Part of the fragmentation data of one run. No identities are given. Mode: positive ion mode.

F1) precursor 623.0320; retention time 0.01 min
Product m/z;relative abundance
289.9410;4.9
331.9534;8.2
351.9598;6.9
373.9636;5.8
393.9691;17.3
413.9791;13.0
415.9712;10.6
455.9866;17.7
457.9824;5.0
475.9931;13.6
477.9871;28.3
478.9924;4.9
540.0055;92.1
541.0089;11.9
558.0168;32.2
623.0316;100.0

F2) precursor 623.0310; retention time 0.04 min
Product m/z;relative abundance
269.9362;3.9
289.9417;4.8
331.9538;7.8
351.9621;5.6
353.9577;5.0
393.9695;17.7
395.9662;3.7
413.9781;10.6
415.9717;10.1
455.9856;16.0
457.9844;4.7
475.9940;15.2
477.9886;27.1
478.9904;4.0
540.0077;76.1
541.0089;10.3
558.0172;27.2
559.0198;3.9
623.0331;100.0

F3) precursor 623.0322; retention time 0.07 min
Product m/z;relative abundance
289.9409;6.2
290.9265;4.2
329.9577;3.9
331.9554;7.5
351.9584;5.9
353.9573;4.7
393.9720;15.4
413.9767;11.4
415.9728;7.9
455.9862;14.6
475.9930;16.6
477.9893;28.6
540.0054;77.4
541.0093;10.2
558.0167;26.6
559.0111;3.8
623.0320;100.0

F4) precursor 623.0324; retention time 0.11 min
Product m/z;relative abundance
289.9437;5.7
290.9277;4.7
329.9587;3.8
331.9529;7.2
351.9583;6.2
353.9534;4.2
393.9706;13.5
413.9769;10.8
415.9712;7.8
455.9869;12.4
475.9934;18.9
477.9881;27.9
540.0065;79.9
541.0084;11.3
558.0143;26.8
559.0192;5.0
623.0324;100.0

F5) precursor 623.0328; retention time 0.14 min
Product m/z;relative abundance
287.9484;3.7
289.9424;7.8
290.9255;3.7
329.9553;4.4
331.9524;11.4
351.9585;6.0
353.9559;4.9
393.9708;19.1
413.9737;11.5
415.9716;8.6
455.9865;20.2
457.9794;4.3
475.9937;20.6
477.9885;32.2
478.9892;5.5
540.0052;91.2
541.0082;11.9
558.0154;28.2
559.0204;4.0
623.0316;100.0

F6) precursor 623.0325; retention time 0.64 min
Product m/z;relative abundance
269.9355;4.4
287.9466;3.6
289.9427;4.3
291.9391;3.6
331.9552;10.4
333.9468;4.0
351.9581;6.3
353.9554;4.7
373.9616;3.8
393.9694;20.0
413.9758;11.1
415.9742;8.4
455.9868;16.6
457.9875;3.8
475.9921;17.2
477.9897;27.9
478.9839;4.6
540.0059;77.1
541.0125;9.2
558.0169;34.2
559.0206;3.8
623.0326;100.0

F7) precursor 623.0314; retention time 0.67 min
Product m/z;relative abundance
289.9426;4.9
290.9259;3.8
331.9536;6.3
351.9590;4.6
393.9712;15.2
413.9759;12.3
415.9717;13.1
455.9890;11.9
457.9796;5.0
475.9923;15.9
477.9883;27.2
478.9844;3.5
540.0052;74.3
541.0133;9.2
558.0157;26.5
623.0312;100.0

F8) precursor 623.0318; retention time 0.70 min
Product m/z;relative abundance
287.9463;4.6
289.9414;8.3
331.9535;11.0
351.9606;4.9
353.9531;4.4
373.9635;5.4
393.9712;17.7
413.9748;14.9
415.9742;10.3
455.9883;18.1
457.9828;5.8
475.9937;17.5
477.9886;34.1
540.0061;86.5
541.0067;14.0
558.0157;30.5
623.0313;100.0

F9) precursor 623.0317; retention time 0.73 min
Product m/z;relative abundance
269.9348;4.5
290.9251;3.4
331.9538;8.9
351.9590;5.5
353.9503;3.6
393.9705;16.0
413.9743;10.8
415.9735;9.3
455.9871;15.0
457.9806;3.4
475.9929;18.5
477.9881;27.5
478.9893;6.0
540.0057;77.7
541.0050;9.5
558.0177;28.7
623.0330;100.0

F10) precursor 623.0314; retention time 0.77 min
Product m/z;relative abundance
289.9403;4.1
291.9390;3.9
329.9575;4.1
331.9542;7.8
351.9579;7.3
353.9530;3.4
393.9692;19.0
413.9774;8.8
415.9708;9.3
455.9870;13.6
457.9797;4.2
475.9929;15.8
477.9884;30.2
478.9853;4.7
540.0068;73.9
541.0085;8.1
558.0153;24.7
559.0197;3.8
623.0308;100.0

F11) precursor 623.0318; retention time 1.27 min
Product m/z;relative abundance
287.9462;5.0
289.9443;6.6
290.9294;3.5
291.9373;5.6
329.9586;4.9
331.9528;11.1
351.9603;6.0
353.9561;5.7
373.9639;4.1
393.9692;16.4
413.9743;13.4
415.9735;10.2
455.9879;15.4
457.9814;3.6
475.9940;16.2
477.9888;29.8
478.9829;5.1
540.0058;81.8
541.0102;8.5
558.0176;25.6
559.0153;3.9
623.0330;100.0

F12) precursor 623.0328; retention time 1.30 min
Product m/z;relative abundance
289.9444;6.4
329.9572;4.7
331.9531;8.0
333.9500;4.6
351.9611;8.8
393.9705;16.4
413.9750;11.3
415.9700;12.2
455.9882;16.9
475.9962;16.5
477.9890;38.8
478.9937;4.0
540.0052;86.1
541.0047;11.2
558.0186;36.6
559.0162;5.4
623.0312;100.0

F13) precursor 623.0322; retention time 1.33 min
Product m/z;relative abundance
289.9426;3.8
331.9515;8.7
351.9578;5.4
353.9546;6.2
371.9671;3.8
393.9702;16.9
413.9765;11.1
415.9703;9.7
455.9871;15.8
457.9826;7.7
475.9943;20.0
477.9893;32.3
478.9893;4.2
540.0054;87.4
541.0069;13.2
558.0154;28.9
623.0331;100.0

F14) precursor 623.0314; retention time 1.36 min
Product m/z;relative abundance
289.9419;5.0
291.9392;4.6
331.9554;10.2
351.9606;5.9
373.9640;4.9
393.9715;19.0
395.9630;5.0
413.9781;15.2
415.9726;13.0
455.9855;17.6
457.9850;4.9
475.9922;23.1
477.9889;31.2
478.9924;4.9
540.0051;88.0
541.0078;11.6
558.0165;32.7
559.0137;4.6
623.0318;100.0

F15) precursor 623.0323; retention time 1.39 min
Product m/z;relative abundance
287.9472;4.4
289.9418;5.5
290.9267;4.9
291.9373;5.0
331.9532;11.4
351.9593;7.7
353.9535;4.7
393.9681;19.3
413.9760;8.7
415.9732;9.5
455.9857;16.0
457.9822;6.5
475.9962;14.1
477.9904;29.6
478.9895;5.4
540.0057;93.1
541.0060;11.5
558.0155;30.6
559.0172;3.7
623.0319;100.0

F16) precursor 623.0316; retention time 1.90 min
Product m/z;relative abundance
269.9345;3.7
289.9440;4.6
290.9230;4.0
311.9457;3.8
331.9566;10.1
351.9608;5.4
353.9532;5.0
373.9639;4.2
393.9702;18.6
413.9797;11.6
415.9707;11.5
455.9876;17.9
457.9810;6.0
475.9908;18.8
477.9884;33.8
540.0067;88.4
541.0056;6.5
558.0146;31.2
559.0182;4.2
623.0317;100.0

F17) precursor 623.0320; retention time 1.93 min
Product m/z;relative abundance
269.9375;4.5
291.9385;4.5
329.9548;5.5
331.9546;7.6
351.9606;6.7
373.9641;3.7
393.9694;13.7
413.9782;10.7
415.9720;9.8
455.9874;16.5
457.9830;4.2
475.9925;24.9
477.9882;31.7
540.0051;73.1
541.0067;10.8
558.0156;31.9
623.0318;100.0

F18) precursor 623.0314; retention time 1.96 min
Product m/z;relative abundance
269.9352;4.0
289.9421;6.7
290.9250;3.5
291.9378;4.3
331.9521;10.2
349.9644;4.6
351.9579;5.3
353.9601;4.8
371.9670;3.5
373.9640;3.9
393.9735;17.6
413.9781;10.7
415.9713;10.5
455.9880;15.3
457.9851;4.3
475.9935;24.3
477.9875;32.3
478.9926;3.5
540.0067;76.3
541.0062;12.5
558.0166;28.6
559.0206;4.2
623.0320;100.0

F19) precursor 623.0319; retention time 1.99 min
Product m/z;relative abundance
125.9908;3.7
269.9376;4.3
289.9402;6.8
292.9241;4.1
311.9498;3.8
331.9546;8.1
351.9583;6.1
353.9555;4.0
393.9689;14.4
395.9659;4.5
413.9729;9.8
415.9730;12.0
416.9654;4.3
455.9887;14.8
475.9927;18.9
477.9902;28.7
540.0054;79.1
541.0042;6.6
558.0157;28.6
623.0319;100.0

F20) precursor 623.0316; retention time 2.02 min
Product m/z;relative abundance
125.9899;4.7
289.9424;4.0
291.9401;4.2
331.9531;11.3
351.9612;9.2
393.9706;17.0
413.9763;10.6
415.9741;8.5
455.9856;19.0
457.9868;5.8
475.9923;22.2
477.9876;31.3
478.9889;4.6
540.0059;90.9
541.0106;9.9
558.0153;28.8
559.0174;5.0
623.0317;100.0

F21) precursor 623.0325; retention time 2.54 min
Product m/z;relative abundance
125.9919;4.1
289.9422;6.0
331.9542;8.3
351.9595;5.5
353.9528;3.9
393.9693;18.3
413.9762;14.4
415.9722;11.1
455.9857;16.0
475.9936;15.8
477.9893;35.6
478.9881;3.9
540.0059;84.3
541.0113;10.0
558.0170;24.0
623.0323;100.0

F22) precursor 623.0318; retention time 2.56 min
Product m/z;relative abundance
287.9469;5.3
311.9445;3.9
331.9567;4.9
351.9577;9.0
393.9729;15.1
411.9814;3.8
413.9772;12.4
415.9748;11.5
455.9868;15.7
457.9819;4.0
475.9925;16.1
477.9904;29.0
478.9874;5.6
540.0057;85.1
541.0062;10.4
558.0181;24.8
623.0320;100.0

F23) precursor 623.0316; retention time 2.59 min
Product m/z;relative abundance
274.9309;3.8
289.9423;7.3
290.9276;4.4
291.9380;4.7
311.9463;4.1
331.9542;10.1
333.9449;4.3
351.9597;6.7
353.9509;4.8
393.9720;17.7
395.9675;3.9
413.9757;13.8
415.9717;15.1
455.9877;13.9
457.9840;5.2
475.9929;22.1
477.9886;32.3
540.0061;94.5
541.0091;11.6
558.0161;34.5
623.0322;100.0

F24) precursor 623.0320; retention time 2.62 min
Product m/z;relative abundance
287.9443;3.9
289.9425;5.6
290.9251;5.8
331.9553;9.2
351.9594;4.8
393.9710;22.1
413.9775;12.1
415.9719;10.5
455.9859;14.5
457.9811;8.0
475.9918;18.0
477.9894;34.7
478.9849;4.3
540.0051;91.7
541.0121;13.3
558.0165;27.3
623.0328;100.0

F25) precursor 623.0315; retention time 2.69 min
Product m/z;relative abundance
331.9540;6.2
351.9594;8.8
373.9649;3.7
393.9689;15.1
395.9679;3.8
413.9744;11.2
415.9746;10.1
455.9855;10.9
457.9828;4.8
475.9924;15.8
477.9902;27.6
540.0042;73.3
541.0104;12.0
558.0159;27.5
623.0319;100.0

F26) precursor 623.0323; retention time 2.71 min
Product m/z;relative abundance
125.9910;4.2
289.9430;7.7
331.9532;6.9
351.9583;8.6
373.9626;4.7
393.9686;12.4
413.9760;6.7
415.9701;8.4
455.9849;11.8
457.9797;6.2
475.9938;16.7
477.9891;33.1
540.0052;81.7
541.0102;10.4
558.0179;22.0
623.0305;100.0

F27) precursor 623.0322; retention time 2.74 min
Product m/z;relative abundance
269.9370;4.3
287.9475;3.9
289.9432;7.3
329.9560;5.0
331.9534;10.4
333.9474;3.7
351.9577;6.2
393.9711;21.8
395.9701;5.9
413.9782;7.3
415.9702;8.6
455.9866;17.0
457.9828;4.3
475.9931;19.5
477.9890;34.9
540.0062;85.5
541.0074;9.6
558.0168;27.0
559.0215;3.7
623.0313;100.0

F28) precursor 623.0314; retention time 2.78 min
Product m/z;relative abundance
289.9404;7.0
290.9291;4.1
331.9530;7.6
351.9589;8.8
393.9705;14.1
413.9776;11.4
415.9704;12.3
455.9876;11.5
457.9785;6.2
475.9930;14.9
477.9880;32.9
540.0065;87.8
541.0098;11.2
558.0174;30.0
623.0320;100.0

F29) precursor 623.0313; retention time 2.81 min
Product m/z;relative abundance
289.9458;3.9
331.9521;4.6
337.1085;6.4
351.9609;7.3
373.9638;4.6
393.9688;11.3
413.9785;11.1
415.9712;10.3
455.9880;13.1
457.9782;5.0
475.9897;16.6
477.9901;27.6
540.0068;72.4
541.0052;7.3
558.0163;29.1
623.0316;100.0

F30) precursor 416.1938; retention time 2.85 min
Product m/z;relative abundance
111.0514;10.1
120.0565;11.5
123.1169;6.4
125.0687;15.6
141.0256;6.0
159.0873;7.0
176.1167;100.0
176.9829;5.7
177.1220;11.1
181.0607;26.8
185.1143;7.6
206.0547;34.2
229.0735;5.4
236.1380;64.5
237.1455;5.7
262.1153;10.0
271.0623;7.7

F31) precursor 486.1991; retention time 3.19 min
Product m/z;relative abundance
120.0562;10.4
125.0983;6.3
137.0340;8.7
137.0514;6.1
148.0491;9.6
159.0931;6.4
176.1175;84.1
177.0654;12.4
177.1203;14.0
180.0766;8.6
195.0992;6.6
205.0623;55.5
206.0556;25.6
207.0697;5.9
209.0784;23.1
211.0881;7.8
223.0941;7.0
225.1093;9.5
236.1399;100.0
237.1430;8.7
251.0667;20.7
252.0704;7.3
253.1462;5.8
254.1615;6.3
258.1075;5.8
262.1207;13.6
267.1203;7.8
283.1106;7.1
284.0810;10.4
285.0775;7.2
295.1174;6.1
340.0857;6.4
380.0998;9.6
436.1546;9.3
454.1690;27.4
486.1961;9.6

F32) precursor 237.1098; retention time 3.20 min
Product m/z;relative abundance
103.0535;7.6
105.0677;8.0
133.0647;72.5
159.1170;4.0
161.0590;100.0
162.0620;12.5

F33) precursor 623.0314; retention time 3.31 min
Product m/z;relative abundance
289.9416;4.3
291.9369;4.0
331.9551;8.6
351.9598;9.0
373.9612;4.1
393.9693;15.9
395.9694;4.1
413.9766;10.4
415.9745;11.4
455.9877;19.6
457.9849;4.7
475.9927;13.7
477.9898;33.3
540.0063;85.6
541.0084;10.6
558.0146;23.7
623.0318;100.0

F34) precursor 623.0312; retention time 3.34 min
Product m/z;relative abundance
289.9423;5.6
311.9516;4.2
331.9552;8.1
373.9633;3.6
393.9706;20.5
413.9743;11.0
415.9745;11.7
455.9861;13.4
457.9829;4.3
475.9924;17.3
477.9897;30.9
478.9853;5.9
540.0083;88.1
541.0081;15.2
558.0155;31.2
623.0320;100.0

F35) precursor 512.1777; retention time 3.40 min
Product m/z;relative abundance
159.0920;8.1
176.1175;100.0
177.1208;11.7
179.0417;6.0
179.0656;6.1
189.0303;6.8
194.0430;6.1
206.0569;11.5
221.0561;35.5
231.0420;12.1
233.0557;17.7
236.1385;5.7
237.1081;6.4
249.0497;40.6
250.0538;8.0
262.1177;11.0
267.1183;8.3
277.0421;5.6
295.0565;11.3
390.1418;6.4
396.0909;5.4
406.1507;7.9
424.0902;14.1
434.1448;39.3
435.1500;16.4
436.1606;5.9
452.1607;31.4
453.1568;16.7
462.1396;18.9
480.1530;39.3
481.1550;9.2
493.2542;6.8
494.1673;27.0
495.1762;6.6
496.1813;15.8
512.1793;16.3

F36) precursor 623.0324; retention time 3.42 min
Product m/z;relative abundance
201.0549;3.9
251.1080;3.6
279.1013;6.5
289.9420;3.8
309.1289;4.0
311.1309;17.3
315.1553;4.0
331.9525;8.9
351.9565;6.0
353.9525;3.7
393.9698;13.0
395.9677;3.8
413.9735;7.7
415.9684;9.6
455.9869;14.7
457.9806;3.9
475.9942;22.1
477.9916;24.9
540.0049;79.8
541.0087;8.2
558.0167;28.7
559.0211;3.6
623.0326;100.0

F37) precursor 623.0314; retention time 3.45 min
Product m/z;relative abundance
137.0553;4.0
289.9438;4.6
291.9367;6.1
323.1475;5.6
331.9516;5.3
351.9591;4.7
353.9487;5.2
393.9698;16.1
413.9745;9.8
415.9722;13.9
455.9895;15.7
457.9880;5.3
475.9953;16.1
477.9877;33.1
478.9914;4.8
540.0056;89.1
541.0074;8.1
558.0194;25.6
623.0330;100.0

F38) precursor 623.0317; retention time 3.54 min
Product m/z;relative abundance
134.0962;10.8
137.0574;4.2
269.9354;4.4
289.9422;6.6
329.9566;4.4
331.9525;9.9
373.9620;6.0
393.9725;14.7
413.9756;11.8
415.9727;10.7
455.9873;11.5
475.9949;13.3
477.9885;29.0
540.0065;95.2
541.0064;11.6
558.0156;31.2
623.0322;100.0

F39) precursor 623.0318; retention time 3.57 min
Product m/z;relative abundance
134.0961;9.6
287.9487;6.4
289.9447;6.2
331.9539;7.3
351.9593;7.0
353.9534;3.9
373.9633;3.6
387.0844;4.3
393.9690;16.9
395.9684;3.6
411.9758;3.8
413.9737;10.7
415.9719;9.2
455.9866;17.3
457.9872;4.7
475.9948;19.4
477.9905;32.1
478.9917;4.3
540.0062;79.7
541.0112;9.2
558.0183;26.3
623.0321;100.0

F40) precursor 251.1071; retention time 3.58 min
Product m/z;relative abundance
123.0819;5.0
149.0940;4.2
161.0578;8.3
162.0662;10.7
165.0529;11.5
177.0904;5.1
190.0614;12.3
205.0851;100.0
206.0871;12.3
231.1036;6.8
249.1124;15.1

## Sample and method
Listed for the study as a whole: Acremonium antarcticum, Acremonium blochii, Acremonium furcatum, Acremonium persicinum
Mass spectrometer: impact HD
Preparation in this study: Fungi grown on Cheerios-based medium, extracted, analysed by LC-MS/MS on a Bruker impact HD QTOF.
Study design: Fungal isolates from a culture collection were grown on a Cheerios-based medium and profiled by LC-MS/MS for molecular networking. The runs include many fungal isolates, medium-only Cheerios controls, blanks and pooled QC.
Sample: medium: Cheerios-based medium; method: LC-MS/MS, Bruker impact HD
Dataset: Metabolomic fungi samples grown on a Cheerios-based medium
